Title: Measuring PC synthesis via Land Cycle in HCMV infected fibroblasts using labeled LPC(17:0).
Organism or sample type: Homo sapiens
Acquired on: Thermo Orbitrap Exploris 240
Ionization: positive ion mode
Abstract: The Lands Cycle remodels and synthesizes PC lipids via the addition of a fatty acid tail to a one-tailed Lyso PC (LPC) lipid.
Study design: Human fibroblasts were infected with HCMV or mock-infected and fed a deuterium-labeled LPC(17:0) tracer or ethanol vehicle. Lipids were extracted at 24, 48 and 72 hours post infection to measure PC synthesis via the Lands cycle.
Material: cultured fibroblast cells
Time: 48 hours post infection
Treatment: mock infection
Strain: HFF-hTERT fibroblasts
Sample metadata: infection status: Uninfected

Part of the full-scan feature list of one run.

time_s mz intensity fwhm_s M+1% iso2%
679 845.7420 1.0e5 16 - -
679 258.2701 5.4e4 38 - -
680 1424.3917 1.7e5 4 138 -
680 849.6946 5.7e4 14 - -
683 369.3515 5.0e4 9 - -
684 864.8014 1.3e5 6 51 -
684 836.7706 6.0e4 8 - -
684 878.8172 6.0e5 8 59 21
684 916.8325 2.6e5 11 - -
684 799.6786 2.0e5 7 52 20
684 837.6947 1.0e5 10 54 -
684 837.7724 7.3e4 4 - -
685 832.7390 2.8e5 12 64 -
686 917.8361 1.6e5 21 - -
688 954.8481 5.8e5 6 68 -
688 875.7101 2.2e5 6 59 -
688 940.8299 1.7e5 9 67 -
688 844.7390 1.5e5 16 - -
688 928.8326 1.4e5 17 - -
688 912.8007 8.2e4 5 56 -
688 435.3218 5.3e4 18 - -
688 827.7011 7.1e4 8 - -
688 907.8436 6.1e4 8 - -
688 439.4622 5.3e4 11 - -
688 909.8640 5.2e4 9 - -
688 512.2641 4.9e4 18 - -
690 825.6942 3.6e5 8 56 -
691 938.8169 3.5e5 9 66 -
691 787.6786 6.3e4 8 - -
691 862.7859 9.4e4 9 86 -
691 825.7706 7.1e4 9 68 -
691 969.7134 6.1e4 6 60 -
692 923.7809 2.5e5 5 63 21
692 952.8325 1.9e5 6 53 -
692 866.8170 1.8e5 11 67 -
692 917.6988 1.8e5 9 75 38
692 1025.9580 5.1e4 6 - -
693 751.5620 4.9e4 36 - -
694 772.6968 4.0e5 4 56 17
694 688.6029 3.8e5 4 40 8
694 858.7546 2.0e5 14 - -
694 888.8016 1.1e5 11 71 -
694 758.6809 1.0e5 3 - -
694 964.8350 7.6e4 4 - -
694 863.7103 7.1e4 11 - -
694 924.8364 5.9e4 8 93 -
694 1212.8408 5.4e4 4 76 -
695 693.5581 2.0e5 4 57 -
695 931.8517 5.1e5 11 36 -
695 1498.4083 1.4e5 6 147 -
696 921.7726 5.5e4 8 - -
696 813.6945 1.6e5 7 58 -
696 835.2393 6.7e4 15 - -
698 892.8328 4.3e5 8 68 -
698 808.7390 5.0e5 8 63 -
698 851.7101 2.8e5 10 63 21
698 859.7581 1.7e5 13 - -
698 920.7697 8.2e4 7 - -
699 722.6814 1.0e5 4 56 -
699 851.7865 6.2e4 11 - -
700 643.5429 1.2e5 5 67 -
700 669.5582 2.1e5 4 48 14
701 664.6026 2.4e5 5 46 -
701 748.6968 2.1e5 6 74 31
701 894.8434 1.3e5 12 - -
703 836.7617 1.9e5 9 - -
704 839.7101 3.0e5 8 54 22
704 866.8139 1.7e5 9 71 -
704 839.7862 1.2e5 7 - -
704 876.8016 1.1e5 13 - -
704 1249.8494 6.7e4 3 74 -
704 908.7703 6.4e4 7 64 -
705 914.8170 3.8e5 6 64 -
705 801.6943 2.5e5 4 47 16
705 928.8321 1.8e5 8 62 -
705 884.7703 1.8e5 9 56 -
705 893.6992 1.6e5 7 57 37
705 840.7896 1.1e5 5 - -
705 838.7862 9.3e4 6 - -
705 923.8799 7.3e4 8 69 -
705 506.4202 5.1e4 7 - -
705 837.7660 4.9e4 11 - -
707 619.5425 3.4e5 4 48 -
707 784.6969 3.5e5 4 49 19
707 756.6656 2.2e5 4 62 -
707 741.6294 1.5e5 4 46 -
707 698.6813 1.2e5 5 44 -
707 900.8364 5.6e4 6 - -
707 907.2600 5.0e4 32 - -
708 735.5477 1.6e5 4 49 -
708 770.6802 9.5e4 4 46 -
708 465.2677 4.8e4 8 - -
709 827.7849 1.2e5 5 - -
710 954.8473 3.3e5 8 - -
710 919.7143 2.0e5 8 83 -
710 964.7390 9.4e4 9 - -
710 718.5322 5.8e4 18 - -
710 889.7256 5.6e4 12 - -
710 940.8324 6.0e5 6 53 -
710 892.8324 4.3e5 6 79 -
710 925.7967 3.4e5 6 55 21
710 865.7258 3.0e5 9 59 21
710 1573.4288 2.5e5 5 - -
710 864.8020 2.3e5 6 - -
710 1575.4278 2.3e5 5 69 45
710 865.8029 2.1e5 7 - -
710 1572.4294 1.6e5 5 - -
710 1027.9742 1.2e5 6 71 -
710 911.8794 9.5e4 4 52 -
710 879.8202 7.5e4 5 - -
710 277.1798 6.5e4 19 - -
710 843.6834 6.4e4 6 75 -
710 764.6395 6.0e4 16 - -
710 971.7287 5.5e4 9 - -
710 950.8985 4.9e4 8 - -
712 640.6026 6.5e5 5 51 15
712 948.8368 6.3e4 5 - -
712 212.2009 5.4e4 21 - -
712 1268.1270 1.3e5 4 117 -
713 1574.4274 2.2e5 5 - -
713 926.8529 1.8e5 7 64 -
713 710.6808 1.5e5 6 50 -
713 902.8194 1.1e5 9 - -
713 661.5320 1.0e5 5 65 -
713 223.0637 6.0e4 47 - -
713 965.7424 5.7e4 11 - -
713 1286.8581 5.1e4 3 - -
713 683.6530 4.9e4 5 - -
713 910.7850 1.1e5 9 - -
713 762.2187 9.4e4 11 - -
713 949.8953 8.1e4 11 - -
713 994.8789 7.5e4 8 - -
713 746.6809 7.0e4 5 49 -
713 1318.1422 6.9e4 3 128 -
713 921.7168 5.2e4 14 - -
713 570.4574 5.2e4 10 - -
713 1048.8311 5.0e4 17 - -
713 939.8201 4.9e4 9 - -
714 760.6969 2.2e5 4 68 -
714 732.6658 1.4e5 4 52 -
714 711.5477 1.3e5 4 33 23
714 288.9219 1.2e5 173 - -
714 858.7568 6.7e4 8 - -
714 559.4936 4.9e4 30 - -
715 489.4151 5.2e4 54 - -
717 890.8170 5.0e5 7 69 -
717 922.7855 4.4e5 5 57 -
717 894.8484 3.8e5 5 70 26
717 1006.8795 3.1e5 4 65 -
717 853.8007 2.0e5 9 60 -
717 937.8954 1.8e5 7 68 38
717 905.8355 1.7e5 5 - -
717 869.6995 1.4e5 8 64 -
717 927.7409 1.1e5 6 62 -
717 992.8633 9.5e4 3 55 -
717 852.8027 6.2e4 4 - -
717 928.8308 5.1e4 9 - -
717 892.7442 7.8e4 15 - -
717 911.7886 6.4e4 14 - -
717 538.1631 5.1e4 8 - -
719 810.7545 4.8e5 8 49 25
719 800.7280 4.0e5 5 56 23
719 721.5895 2.3e5 5 62 22
719 697.5894 1.7e5 4 58 -
719 815.7098 1.2e5 4 62 -
719 777.7310 1.2e5 5 32 -
719 716.6340 5.4e5 5 45 14
719 886.7856 3.8e5 15 67 -
719 692.6295 1.8e5 9 64 18
719 891.7414 9.8e4 14 - -
719 786.7123 7.9e4 5 70 -
720 687.5477 1.3e5 6 59 -
720 949.8043 9.0e4 6 - -
720 762.7126 7.8e4 6 - -
720 678.6182 5.0e4 3 - -
720 736.6968 2.1e5 6 57 -
720 722.6812 7.7e4 4 - -
720 1320.1589 5.0e4 3 - -
721 708.6655 1.4e5 5 62 -
722 633.5581 1.8e5 4 40 -
722 948.8011 1.5e5 7 - -
722 1032.8954 1.1e5 6 58 -
722 712.6970 5.8e4 3 - -
722 916.8326 4.5e5 8 - -
722 895.7151 1.7e5 8 67 27
722 925.8945 8.3e4 8 - -
723 842.7290 2.1e5 6 30 -
723 879.8176 1.9e5 8 49 -
724 841.8009 1.0e5 7 62 -
724 947.7294 7.1e4 7 - -
724 964.9153 5.9e4 7 - -
725 841.7256 3.2e5 8 - -
725 917.8361 3.0e5 8 - -
725 961.8898 2.3e5 8 - -
725 924.8015 4.6e5 6 51 -
725 1008.8950 2.6e5 7 86 -
725 913.8044 1.4e5 13 - -
725 929.7565 1.3e5 6 81 -
725 1646.4477 1.1e5 4 119 -
725 425.1742 7.6e4 21 - -
